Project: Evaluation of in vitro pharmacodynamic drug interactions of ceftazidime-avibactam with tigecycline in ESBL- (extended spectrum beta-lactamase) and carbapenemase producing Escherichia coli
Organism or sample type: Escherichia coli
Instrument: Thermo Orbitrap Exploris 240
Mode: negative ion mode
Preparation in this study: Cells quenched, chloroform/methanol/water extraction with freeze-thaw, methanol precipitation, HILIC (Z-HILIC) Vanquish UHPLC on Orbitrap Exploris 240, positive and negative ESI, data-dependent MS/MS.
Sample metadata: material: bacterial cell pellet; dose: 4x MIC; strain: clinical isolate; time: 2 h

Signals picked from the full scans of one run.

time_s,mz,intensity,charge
229,152.023,1.5e5,-
230,73.030,1.1e6,-
230,141.017,1.1e6,-
230,214.022,4.4e5,-
230,248.925,1.1e5,-
230,700.487,7.2e4,1
231,61.018,2.0e6,-
231,65.015,4.8e5,1
231,151.023,8.3e4,-
232,83.025,6.8e5,-
232,109.041,3.3e5,-
232,145.052,2.0e5,-
232,107.036,1.8e5,-
232,132.057,1.5e5,-
232,124.052,1.5e5,-
232,107.045,1.1e5,-
232,92.026,1.0e5,-
232,120.057,9.9e4,-
232,130.041,9.5e4,-
232,157.052,9.4e4,-
232,159.068,8.9e4,-
232,171.068,8.9e4,-
232,163.063,8.9e4,-
232,148.052,8.6e4,-
232,118.041,8.0e4,-
232,133.052,7.8e4,-
232,65.999,7.8e4,-
232,186.079,7.6e4,-
232,131.037,7.4e4,-
232,105.046,7.4e4,-
233,236.004,2.8e5,-
234,106.041,1.5e6,-
234,132.868,5.7e5,-
234,170.092,1.2e6,-
234,137.105,2.5e5,-
234,136.863,1.6e5,-
235,61.018,2.1e6,-
235,186.114,7.2e4,-
236,73.030,1.1e6,-
237,179.038,1.3e5,1
237,136.863,1.2e5,-
238,106.041,2.0e6,1
238,83.025,6.2e5,-
238,65.015,4.5e5,-
238,109.041,1.9e5,-
238,107.037,1.3e5,-
238,145.052,1.1e5,-
238,132.057,1.1e5,-
238,124.052,1.0e5,-
238,130.041,7.2e4,-
239,186.079,8.8e4,-
239,157.052,8.7e4,-
239,198.079,7.7e4,-
241,61.018,2.1e6,-
241,171.068,1.9e5,1
241,186.079,1.4e5,-
241,159.068,1.1e5,-
241,163.063,9.9e4,-
241,172.063,9.3e4,-
241,213.090,8.6e4,-
241,203.940,8.4e4,-
241,225.090,8.4e4,-
241,194.974,7.9e4,-
241,198.079,7.7e4,-
242,316.188,8.3e4,1
244,61.018,2.1e6,-
244,236.953,1.1e5,-
245,194.906,3.6e5,-
245,179.038,1.2e5,-
245,227.104,8.8e4,-
246,61.018,2.0e6,-
247,87.009,9.3e5,1
247,304.979,1.0e5,-
248,136.863,1.4e5,-
248,147.066,1.3e5,-
250,65.015,5.2e5,1
250,145.052,1.4e5,-
250,107.036,1.4e5,-
250,130.041,1.1e5,-
250,107.045,9.6e4,-
250,132.057,9.2e4,-
250,157.052,8.8e4,-
250,133.052,8.2e4,-
251,283.069,2.9e5,1
252,137.105,7.7e5,-
252,179.038,1.3e5,-
254,85.030,1.5e5,-
255,203.940,8.6e4,-
257,133.992,1.0e5,-
259,106.041,6.3e5,-
259,179.038,1.4e5,-
260,119.017,2.0e5,-
260,303.051,1.1e5,1
260,87.045,8.2e4,-
261,132.868,5.9e5,-
261,130.088,2.4e5,-
262,330.070,2.8e5,1
263,61.018,2.1e6,-
263,365.051,7.2e4,1
263,349.077,1.2e5,1
265,130.088,2.7e5,-
266,137.105,1.5e6,-
266,73.030,4.7e5,-
267,106.041,8.3e5,-
267,145.052,7.3e4,-
268,65.015,3.3e5,-
270,179.038,1.2e5,1
270,261.125,2.4e5,1
270,182.922,7.6e4,-
271,61.018,2.1e6,-
272,61.018,2.1e6,-
272,168.837,2.2e5,-
272,179.038,1.2e5,-
273,241.120,9.0e4,1
274,259.076,9.8e4,1
276,136.863,1.7e5,-
278,170.834,5.5e5,-
279,132.868,7.5e5,-
279,179.038,1.2e5,-
280,141.017,1.4e6,-
280,180.924,2.2e5,1
282,170.833,6.5e5,1
283,137.105,2.0e6,-
283,141.017,1.4e6,-
283,168.837,4.1e5,-
283,156.991,3.6e5,-
283,174.829,1.2e5,-
283,223.799,1.0e5,-
283,61.018,2.0e6,-
283,61.989,1.0e5,-
283,221.801,1.0e5,-
284,170.834,5.4e5,1
284,197.852,2.8e5,1
284,195.855,2.5e5,-
287,169.089,2.4e5,-
288,73.030,8.3e5,-
288,115.040,1.6e5,-
289,137.105,2.0e6,-
289,130.088,3.8e5,-
289,136.863,1.9e5,-
290,232.045,7.6e4,-
290,169.089,6.1e5,-
291,235.020,1.1e5,-
292,153.066,6.7e5,-
292,133.016,8.5e4,-
292,170.121,7.5e4,-
292,123.902,2.2e5,-
293,343.124,2.5e5,1
293,359.098,1.5e5,-
293,170.061,1.1e5,-
294,153.066,1.1e6,-
294,125.901,9.6e4,-
294,170.122,1.5e5,-
294,321.142,9.9e4,-
294,552.179,7.7e4,-
295,170.087,3.1e5,-
295,169.089,1.5e6,-
295,103.040,2.5e5,-
295,423.182,8.4e4,-
296,132.868,9.2e5,-
296,170.061,1.7e5,-
296,170.086,1.3e5,-
297,136.863,2.2e5,-
297,271.044,1.0e5,-
297,134.865,4.0e5,-
297,346.027,1.4e5,-
297,235.954,1.2e5,-
297,355.188,1.0e5,1
297,357.153,8.7e4,-
298,252.095,7.1e5,-
298,344.058,2.0e5,1
298,171.089,1.9e5,-
298,274.094,1.7e5,1
298,147.045,1.3e5,-
298,328.082,8.0e4,-
298,357.176,8.0e4,-
298,169.089,1.7e6,-
298,153.066,1.4e6,-
298,255.070,4.7e5,-
298,308.127,1.0e5,-
298,72.009,7.3e4,-
299,73.030,7.6e5,-
299,363.174,5.9e5,1
299,379.148,3.6e5,1
299,376.154,2.2e5,-
299,461.150,1.2e5,-
299,445.177,1.0e5,-
299,228.051,9.7e4,-
299,278.001,8.1e4,-
299,572.228,7.9e4,-
299,388.075,7.6e4,-
300,356.172,3.8e5,-
300,268.069,3.1e5,-
300,290.100,1.3e5,-
300,227.104,4.5e5,1
300,305.956,3.3e5,-
300,303.959,2.8e5,-
300,170.096,2.6e5,-
300,307.954,2.0e5,-
300,312.104,1.1e5,1
301,171.095,1.2e6,-
302,106.041,5.2e5,-
302,65.015,2.7e5,-
303,168.837,3.5e5,-
303,267.233,2.2e5,-
303,282.252,1.4e5,-
303,73.030,7.9e5,-
305,330.186,1.4e5,-
305,346.160,9.0e4,-
307,141.017,1.5e6,-
307,136.863,1.6e5,-
307,170.088,1.0e5,-
309,243.062,2.8e5,1
310,106.041,2.6e5,-
312,137.107,3.4e5,1
312,223.799,2.0e5,-
312,137.109,1.4e5,-
312,137.126,9.8e4,-
312,233.093,8.7e4,-
313,61.018,2.1e6,-
313,170.833,1.0e6,-
313,297.198,3.0e5,-
313,212.091,1.7e5,1
313,179.038,1.4e5,-
313,270.972,1.3e5,-
313,313.173,1.6e5,-
314,219.108,8.3e5,1
314,343.166,2.4e5,-
314,221.801,1.9e5,-
314,295.094,1.1e5,-
314,357.208,9.7e4,-
314,311.070,9.4e4,-
314,313.931,8.8e4,-
315,136.101,8.8e5,-
315,235.082,3.1e5,-
315,222.082,2.4e5,-
315,290.181,1.3e5,-
315,61.018,2.1e6,-
316,279.116,2.0e5,1
317,106.041,1.8e5,-
317,164.058,8.2e4,-
317,171.068,9.4e4,-
318,137.109,1.2e5,-
319,73.030,6.1e5,-
319,109.041,1.9e5,-
319,132.057,1.3e5,-
319,107.036,1.2e5,-
320,61.018,2.1e6,-
321,176.826,8.1e4,-
322,132.868,5.9e5,-
323,61.018,2.1e6,-
325,180.924,2.1e5,-
325,61.989,1.2e5,-
325,182.922,8.0e4,-
326,170.834,1.7e6,-
326,197.852,1.6e6,1
326,132.868,6.0e5,-
326,201.848,2.6e5,-
326,174.827,1.4e5,-
327,222.874,1.2e5,-
327,61.018,2.1e6,-
327,141.017,1.7e6,-
328,73.030,5.9e5,-
328,199.851,2.5e5,-
329,170.834,1.7e6,1
329,195.855,1.5e6,-
329,168.837,1.2e6,-
329,174.829,3.1e5,-
329,176.826,1.2e5,-
329,224.871,9.6e4,-
330,274.094,4.0e5,1
330,337.089,3.0e5,1
330,209.949,1.7e5,-
331,132.868,6.0e5,-
332,227.140,2.5e5,1
334,170.092,1.1e6,-
334,106.041,1.9e5,-
337,136.863,1.5e5,-
337,176.826,9.3e4,-
339,61.018,2.1e6,-
339,106.041,1.4e5,-
340,235.082,3.3e5,-
340,297.199,2.1e5,-
340,279.116,1.9e5,1
340,179.038,1.2e5,-
340,155.010,7.8e5,1
340,219.108,7.8e5,1
340,111.020,5.0e5,1
340,239.988,3.0e5,1
340,176.826,9.3e4,-
340,173.832,8.4e4,-
340,212.091,7.7e4,-
341,130.088,1.8e6,1
341,272.969,2.2e5,-
341,343.166,1.4e5,-
341,313.173,1.4e5,-
341,274.966,8.3e4,-
342,295.094,1.3e5,-
342,170.834,1.5e6,-
342,136.101,7.6e5,-
342,357.208,8.9e4,-
342,238.056,7.3e4,-
343,136.108,1.4e5,-
343,270.972,1.4e5,-
343,176.826,1.1e5,-
343,172.832,2.1e5,-
343,162.940,8.2e4,-
344,61.018,2.1e6,-
344,73.030,5.5e5,-
345,61.018,2.2e6,-
346,132.868,5.9e5,-
347,61.018,2.0e6,-
348,61.018,2.0e6,-
350,132.868,6.9e5,-
350,156.991,5.2e5,-
350,123.902,1.9e5,-
350,155.874,7.9e4,-
350,133.992,7.3e4,-
352,132.868,7.1e5,-
353,89.025,5.2e5,-
353,180.924,2.6e5,1
353,141.017,1.7e6,-
353,136.863,2.1e5,-
354,170.092,8.2e5,-
355,132.868,7.5e5,-
355,179.038,9.9e4,-
356,225.796,1.2e5,-
357,156.991,5.5e5,-
357,136.863,1.8e5,-
357,102.056,1.6e5,-
358,61.018,2.0e6,-
359,176.093,1.8e6,1
359,132.868,8.4e5,-
359,156.991,5.7e5,-
359,217.120,7.9e4,-
359,213.125,7.7e4,-
360,89.025,6.7e5,-
360,134.865,3.8e5,-
360,147.067,1.1e5,-
360,134.866,2.3e5,-
360,136.863,2.1e5,-
360,179.038,9.4e4,-
361,203.023,2.2e5,-
362,234.976,2.6e5,-
362,65.015,1.5e5,-
363,202.027,1.9e5,-
363,187.109,9.6e4,1
363,141.017,1.7e6,-
363,201.026,1.7e6,1
363,242.967,2.5e5,-
363,283.029,7.7e4,-
365,73.030,4.8e5,-
365,236.972,1.0e5,-
365,170.833,1.4e6,-
365,217.003,1.0e6,-
365,187.010,1.1e5,-
366,235.974,3.4e5,-
366,80.917,1.9e5,-
367,78.919,2.3e5,-
367,244.966,1.7e5,1
368,61.018,2.1e6,-
368,201.848,2.4e5,-
368,165.895,7.7e4,-
368,241.803,9.3e5,1
368,239.805,6.0e5,-
368,240.970,4.6e5,-
368,245.798,2.5e5,-
368,287.750,2.0e5,-
368,218.007,7.1e4,-
369,212.786,1.9e6,-
369,260.731,1.6e6,1
369,258.733,1.6e6,-
369,218.778,9.9e5,1
369,222.765,7.9e5,-
369,256.736,5.3e5,-
369,224.763,5.3e5,-
369,264.727,3.1e5,-
369,304.681,2.9e5,-
369,180.813,2.8e5,-
369,302.683,2.1e5,-
369,285.752,2.0e5,-
369,306.678,1.9e5,-
369,169.850,1.7e5,-
369,308.676,9.4e4,-
369,283.754,9.4e4,-
370,226.761,1.4e5,-
370,167.852,1.3e5,-
370,289.748,1.1e5,-
370,165.895,7.9e4,-
370,178.816,1.0e6,-
370,80.917,4.2e5,-
370,78.919,4.0e5,-
370,220.767,3.5e5,-
370,377.822,8.5e4,-
370,379.820,7.5e4,-
371,176.818,6.4e5,-
371,333.872,3.9e5,1
371,337.868,1.2e5,-
371,163.897,8.4e4,-
372,282.085,1.9e6,1
